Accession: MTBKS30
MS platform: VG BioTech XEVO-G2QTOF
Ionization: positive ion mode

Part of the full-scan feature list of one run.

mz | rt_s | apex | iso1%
308.096 | 130 | 1.2e2 | -
356.107 | 131 | 2.4e2 | -
171.994 | 131 | 2.0e2 | -
130.051 | 131 | 1.5e2 | -
327.107 | 131 | 1.3e2 | -
328.199 | 131 | 2.1e2 | -
113.059 | 131 | 1.3e2 | -
129.053 | 131 | 2.3e2 | -
106.065 | 131 | 2.1e2 | -
159.959 | 131 | 1.3e2 | -
426.030 | 132 | 2.5e2 | -
139.035 | 132 | 1.8e2 | -
467.053 | 132 | 1.9e2 | -
443.169 | 132 | 1.2e2 | -
182.979 | 132 | 1.2e2 | -
371.094 | 132 | 1.9e2 | -
112.017 | 132 | 1.6e2 | -
150.070 | 132 | 1.2e2 | -
141.958 | 132 | 3.1e2 | -
147.067 | 132 | 2.8e2 | -
157.050 | 132 | 2.4e2 | -
368.104 | 132 | 2.8e2 | 24
153.131 | 132 | 2.0e2 | -
139.043 | 132 | 1.9e2 | -
247.125 | 132 | 1.8e2 | -
286.127 | 132 | 1.4e2 | -
110.019 | 133 | 3.1e2 | -
148.060 | 133 | 2.0e2 | -
206.053 | 133 | 1.5e2 | -
111.043 | 133 | 1.3e2 | -
388.124 | 133 | 1.2e2 | -
188.129 | 133 | 1.1e2 | -
247.131 | 133 | 3.5e2 | -
206.049 | 133 | 2.1e2 | -
147.063 | 133 | 1.5e2 | -
202.954 | 133 | 3.1e2 | -
159.963 | 133 | 1.4e2 | -
307.081 | 133 | 1.3e2 | -
316.098 | 133 | 1.2e2 | -
199.985 | 134 | 1.4e2 | -
111.045 | 134 | 1.6e2 | -
308.092 | 134 | 2.3e2 | -
158.002 | 134 | 1.1e2 | -
138.054 | 135 | 2.2e2 | -
156.965 | 135 | 1.2e2 | -
182.984 | 135 | 2.8e2 | -
130.046 | 135 | 1.7e2 | -
531.134 | 135 | 1.9e2 | -
153.136 | 136 | 1.3e2 | -
90.508 | 136 | 1.2e2 | -
190.085 | 136 | 2.1e2 | -
89.504 | 136 | 1.3e2 | -
107.050 | 136 | 1.3e2 | -
135.068 | 137 | 3.0e2 | -
121.064 | 137 | 2.8e2 | -
103.055 | 137 | 2.2e2 | -
158.070 | 137 | 2.7e2 | -
138.091 | 137 | 1.5e2 | -
149.929 | 139 | 1.2e2 | -
206.049 | 139 | 2.7e2 | -
333.152 | 139 | 1.1e2 | -
136.111 | 140 | 1.7e2 | -
202.959 | 140 | 1.3e2 | -
169.976 | 140 | 3.3e2 | -
307.085 | 140 | 1.2e2 | -
111.020 | 141 | 2.6e2 | -
113.060 | 141 | 1.6e2 | -
158.081 | 141 | 1.8e2 | -
169.971 | 141 | 1.6e2 | -
112.018 | 142 | 1.5e2 | -
199.984 | 142 | 1.2e2 | -
89.506 | 142 | 1.8e2 | -
219.132 | 142 | 2.1e2 | -
130.051 | 142 | 1.6e2 | -
171.991 | 142 | 2.0e2 | -
129.020 | 143 | 2.6e2 | -
182.989 | 143 | 2.3e2 | -
384.119 | 143 | 2.3e2 | -
154.990 | 143 | 1.5e2 | -
127.074 | 143 | 1.3e2 | -
153.127 | 143 | 1.1e2 | -
279.133 | 143 | 1.9e2 | -
199.989 | 143 | 1.6e2 | -
184.986 | 143 | 1.4e2 | -
186.955 | 143 | 2.8e2 | -
308.088 | 143 | 1.7e2 | -
98.984 | 143 | 1.6e2 | -
331.078 | 143 | 2.9e2 | -
120.080 | 143 | 2.7e2 | -
385.117 | 143 | 1.4e2 | -
219.138 | 143 | 1.1e2 | -
169.051 | 144 | 3.0e2 | -
169.980 | 144 | 2.3e2 | -
279.128 | 144 | 1.7e2 | -
198.603 | 144 | 1.6e2 | -
158.005 | 144 | 1.4e2 | -
141.959 | 144 | 2.6e2 | -
221.119 | 144 | 1.3e2 | -
113.963 | 145 | 2.6e2 | -
171.994 | 145 | 2.1e2 | -
169.967 | 145 | 1.4e2 | -
707.189 | 145 | 1.3e2 | -
113.060 | 145 | 1.8e2 | -
299.139 | 145 | 2.9e2 | -
157.133 | 145 | 2.0e2 | -
149.930 | 145 | 1.2e2 | -
154.987 | 145 | 1.8e2 | -
182.984 | 145 | 3.1e2 | -
159.963 | 145 | 1.2e2 | -
110.019 | 146 | 3.5e2 | -
116.071 | 146 | 2.0e2 | -
707.196 | 146 | 1.8e2 | -
89.509 | 146 | 1.6e2 | -
148.060 | 146 | 1.7e2 | -
341.059 | 146 | 1.4e2 | -
481.206 | 147 | 3.1e2 | -
156.964 | 147 | 2.0e2 | -
519.144 | 147 | 1.5e2 | -
366.087 | 147 | 1.4e2 | -
112.017 | 147 | 1.5e2 | -
382.557 | 147 | 1.2e2 | -
296.148 | 149 | 3.3e2 | -
157.048 | 149 | 3.1e2 | -
130.050 | 149 | 2.6e2 | -
158.080 | 149 | 2.0e2 | -
139.042 | 149 | 1.7e2 | -
169.981 | 149 | 1.6e2 | -
449.037 | 149 | 1.5e2 | -
308.087 | 149 | 1.3e2 | -
734.650 | 149 | 1.3e2 | -
660.182 | 149 | 1.2e2 | -
383.059 | 149 | 1.2e2 | -
393.060 | 150 | 2.6e2 | -
193.068 | 150 | 2.6e2 | -
151.037 | 150 | 2.4e2 | -
689.190 | 150 | 2.2e2 | -
273.053 | 150 | 2.2e2 | -
736.149 | 150 | 2.1e2 | -
762.109 | 150 | 2.0e2 | -
374.072 | 150 | 1.9e2 | -
737.166 | 150 | 1.7e2 | -
1116.217 | 150 | 1.5e2 | -
690.175 | 150 | 1.5e2 | -
382.063 | 150 | 1.3e2 | -
601.072 | 150 | 1.2e2 | -
179.035 | 150 | 2.8e2 | -
516.111 | 150 | 2.0e2 | -
235.145 | 150 | 2.0e2 | -
298.167 | 150 | 1.5e2 | -
181.050 | 151 | 2.4e2 | -
184.986 | 151 | 1.6e2 | -
129.054 | 151 | 1.4e2 | -
497.119 | 151 | 1.1e2 | -
707.172 | 151 | 3.0e2 | -
689.163 | 151 | 2.0e2 | -
745.133 | 151 | 1.5e2 | -
531.106 | 151 | 1.4e2 | -
186.950 | 151 | 1.3e2 | -
353.080 | 152 | 1.7e2 | -
473.527 | 152 | 1.4e2 | -
141.956 | 152 | 3.0e2 | -
708.176 | 152 | 2.0e2 | -
391.044 | 152 | 1.7e2 | -
153.125 | 152 | 1.5e2 | -
706.180 | 152 | 1.5e2 | -
240.158 | 152 | 1.3e2 | -
141.960 | 153 | 2.5e2 | -
186.958 | 153 | 2.2e2 | -
337.083 | 153 | 1.8e2 | -
691.211 | 153 | 1.9e2 | -
151.074 | 153 | 1.1e2 | -
158.001 | 153 | 1.6e2 | -
139.075 | 153 | 1.5e2 | -
342.215 | 153 | 2.5e2 | -
171.993 | 153 | 2.1e2 | -
96.960 | 153 | 1.2e2 | -
105.071 | 154 | 3.1e2 | -
148.062 | 154 | 1.1e2 | -
295.059 | 154 | 1.2e2 | -
308.093 | 154 | 1.1e2 | -
156.961 | 154 | 1.1e2 | -
149.929 | 154 | 1.1e2 | -
182.984 | 154 | 2.0e2 | -
710.215 | 154 | 1.7e2 | -
356.099 | 154 | 1.2e2 | -
99.079 | 154 | 1.2e2 | -
393.057 | 155 | 1.4e2 | -
308.088 | 155 | 1.4e2 | -
229.595 | 155 | 1.2e2 | -
169.976 | 155 | 2.7e2 | -
138.054 | 155 | 2.0e2 | -
181.047 | 155 | 1.5e2 | -
113.962 | 155 | 1.4e2 | -
186.954 | 155 | 3.1e2 | -
182.987 | 155 | 2.8e2 | -
105.069 | 155 | 2.5e2 | -
135.102 | 155 | 2.2e2 | -
154.990 | 155 | 1.6e2 | -
153.128 | 155 | 1.6e2 | -
113.058 | 155 | 1.5e2 | -
374.077 | 155 | 1.4e2 | -
122.094 | 155 | 1.9e2 | -
375.102 | 156 | 2.7e2 | -
518.139 | 156 | 2.5e2 | -
710.189 | 156 | 1.7e2 | -
168.062 | 156 | 1.2e2 | -
141.958 | 156 | 2.6e2 | -
705.173 | 156 | 2.4e2 | -
692.198 | 156 | 1.5e2 | -
130.048 | 156 | 1.5e2 | -
382.052 | 156 | 1.3e2 | -
129.017 | 156 | 1.1e2 | -
707.180 | 156 | 2.8e2 | -
113.061 | 156 | 1.4e2 | -
499.132 | 156 | 1.4e2 | -
127.077 | 156 | 1.2e2 | -
110.019 | 156 | 3.6e2 | -
182.983 | 156 | 2.2e2 | -
166.088 | 156 | 1.8e2 | -
158.003 | 156 | 1.1e2 | -
171.990 | 157 | 2.5e2 | -
381.560 | 157 | 1.2e2 | -
171.150 | 157 | 1.1e2 | -
154.992 | 157 | 1.6e2 | -
708.181 | 157 | 1.2e2 | -
447.114 | 157 | 2.3e2 | 28
182.986 | 157 | 3.0e2 | -
112.018 | 157 | 1.7e2 | -
169.087 | 157 | 1.6e2 | -
239.149 | 157 | 1.4e2 | -
169.979 | 158 | 2.2e2 | -
138.054 | 158 | 1.2e2 | -
199.988 | 158 | 1.2e2 | -
229.155 | 158 | 2.1e2 | -
157.048 | 160 | 3.4e2 | -
193.072 | 160 | 3.3e2 | -
409.019 | 160 | 2.4e2 | -
217.538 | 160 | 1.6e2 | -
391.035 | 160 | 2.9e2 | -
335.072 | 160 | 2.4e2 | -
1472.306 | 161 | 1.7e2 | -
1119.186 | 161 | 1.4e2 | -
151.075 | 161 | 1.3e2 | -
139.039 | 161 | 1.2e2 | -
728.167 | 162 | 2.9e2 | -
177.052 | 162 | 2.9e2 | -
1470.316 | 162 | 2.4e2 | -
517.120 | 162 | 2.1e2 | -
517.150 | 162 | 1.7e2 | -
135.041 | 162 | 1.7e2 | -
551.126 | 163 | 3.4e2 | -
689.173 | 163 | 2.6e2 | 28
117.034 | 163 | 1.5e2 | -
1063.279 | 163 | 1.3e2 | -
747.143 | 164 | 3.1e2 | -
335.079 | 164 | 2.0e2 | -
601.089 | 164 | 1.9e2 | -
307.083 | 164 | 1.7e2 | -
377.080 | 164 | 1.2e2 | -
374.071 | 165 | 2.3e2 | -
747.158 | 165 | 2.2e2 | -
287.117 | 165 | 1.9e2 | -
515.121 | 166 | 2.6e2 | 49
153.093 | 166 | 1.4e2 | -
202.950 | 167 | 1.7e2 | -
130.049 | 167 | 1.7e2 | -
209.094 | 168 | 1.4e2 | -
162.053 | 168 | 3.3e2 | -
171.995 | 169 | 2.6e2 | -
182.979 | 169 | 1.5e2 | -
327.110 | 169 | 1.2e2 | -
128.949 | 170 | 2.9e2 | -
353.079 | 170 | 2.1e2 | -
344.113 | 170 | 3.3e2 | -
111.020 | 170 | 2.6e2 | -
169.975 | 170 | 2.5e2 | -
146.058 | 170 | 1.8e2 | -
169.980 | 170 | 2.3e2 | -
141.089 | 170 | 1.3e2 | -
169.089 | 171 | 1.5e2 | -
177.057 | 171 | 1.4e2 | -
327.106 | 171 | 1.7e2 | -
281.107 | 171 | 1.5e2 | -
153.093 | 171 | 1.2e2 | -
186.956 | 171 | 3.2e2 | -
158.003 | 171 | 1.6e2 | -
356.107 | 171 | 1.3e2 | -
341.080 | 171 | 3.6e2 | -
337.097 | 171 | 2.6e2 | -
135.044 | 172 | 1.3e2 | -
171.101 | 172 | 1.2e2 | -
130.161 | 172 | 1.7e2 | -
343.081 | 172 | 1.7e2 | -
177.053 | 173 | 1.9e2 | -
199.985 | 173 | 1.2e2 | -
202.951 | 174 | 2.1e2 | -
692.191 | 174 | 1.8e2 | -
159.962 | 174 | 1.5e2 | -
148.059 | 174 | 1.4e2 | -
242.139 | 174 | 1.2e2 | -
283.172 | 174 | 1.2e2 | -
487.149 | 174 | 1.1e2 | -
130.963 | 174 | 3.2e2 | -
146.060 | 174 | 2.5e2 | -
181.049 | 174 | 1.2e2 | -
691.205 | 175 | 3.5e2 | -
517.129 | 175 | 3.2e2 | -
169.978 | 175 | 2.6e2 | -
707.183 | 175 | 1.9e2 | -
190.087 | 175 | 1.1e2 | -
627.152 | 177 | 3.3e2 | -
515.115 | 177 | 2.5e2 | -
465.097 | 177 | 2.3e2 | -
611.156 | 177 | 1.4e2 | -
518.146 | 177 | 1.1e2 | -
775.234 | 177 | 2.9e2 | 53
465.108 | 177 | 2.1e2 | -
509.212 | 177 | 1.2e2 | -
709.220 | 177 | 3.5e2 | -
199.990 | 177 | 1.3e2 | -
515.124 | 178 | 2.0e2 | -
130.164 | 178 | 1.2e2 | -
182.985 | 178 | 2.7e2 | -
141.957 | 179 | 2.4e2 | -
171.990 | 179 | 2.0e2 | -
165.095 | 179 | 1.4e2 | -
308.096 | 179 | 1.1e2 | -
393.065 | 179 | 2.4e2 | -
180.103 | 180 | 3.5e2 | -
130.156 | 180 | 2.2e2 | -
319.151 | 180 | 1.3e2 | -
515.130 | 180 | 1.7e2 | -
112.017 | 180 | 1.6e2 | -
181.049 | 180 | 1.2e2 | -
110.021 | 181 | 2.8e2 | -
130.159 | 181 | 2.1e2 | -
111.022 | 181 | 1.7e2 | -
89.506 | 181 | 1.1e2 | -
773.225 | 181 | 2.8e2 | -
128.951 | 181 | 2.8e2 | -
377.071 | 181 | 2.2e2 | -
202.950 | 181 | 2.0e2 | -
113.963 | 181 | 1.7e2 | -
515.117 | 181 | 1.5e2 | -
148.059 | 182 | 1.9e2 | -
165.051 | 182 | 1.6e2 | -
795.187 | 182 | 2.9e2 | 52
595.183 | 182 | 2.5e2 | -
158.003 | 182 | 1.3e2 | -
130.045 | 182 | 1.2e2 | -
377.054 | 183 | 3.1e2 | -
612.178 | 183 | 2.7e2 | -
450.122 | 183 | 2.2e2 | -
398.091 | 183 | 1.5e2 | -
406.074 | 183 | 1.3e2 | -
182.987 | 183 | 1.2e2 | -
99.079 | 183 | 1.2e2 | -
190.051 | 184 | 3.1e2 | -
919.283 | 184 | 2.3e2 | -
325.047 | 184 | 1.4e2 | -
810.131 | 184 | 1.4e2 | -
209.153 | 184 | 1.3e2 | -
919.259 | 186 | 2.4e2 | -
175.148 | 186 | 2.3e2 | -
393.061 | 186 | 3.1e2 | -
110.016 | 187 | 1.6e2 | -
393.048 | 187 | 2.0e2 | -
199.990 | 187 | 1.6e2 | -
148.058 | 187 | 1.2e2 | -
596.163 | 188 | 1.6e2 | -
353.088 | 188 | 1.4e2 | -
354.098 | 188 | 1.3e2 | -
372.167 | 188 | 2.9e2 | -
181.047 | 188 | 1.5e2 | -
366.062 | 188 | 1.3e2 | -
356.101 | 189 | 1.8e2 | -
353.083 | 189 | 1.4e2 | -
596.179 | 189 | 1.8e2 | -
355.089 | 190 | 2.7e2 | -
398.081 | 190 | 2.5e2 | -
796.169 | 190 | 1.7e2 | -
326.216 | 190 | 1.4e2 | -
130.050 | 190 | 1.4e2 | -
418.600 | 190 | 1.2e2 | -
900.120 | 190 | 1.3e2 | -
920.288 | 191 | 1.5e2 | 87
165.090 | 191 | 1.2e2 | -
709.190 | 191 | 1.8e2 | 44
167.108 | 191 | 1.3e2 | -
182.984 | 192 | 2.8e2 | -
186.957 | 192 | 2.3e2 | -
422.141 | 192 | 1.3e2 | -
288.017 | 194 | 1.7e2 | -
416.697 | 194 | 1.2e2 | -
707.184 | 194 | 1.2e2 | -
368.102 | 194 | 1.8e2 | -
171.146 | 194 | 1.5e2 | -
515.121 | 194 | 1.3e2 | -
184.986 | 195 | 1.6e2 | -
368.119 | 195 | 1.7e2 | -
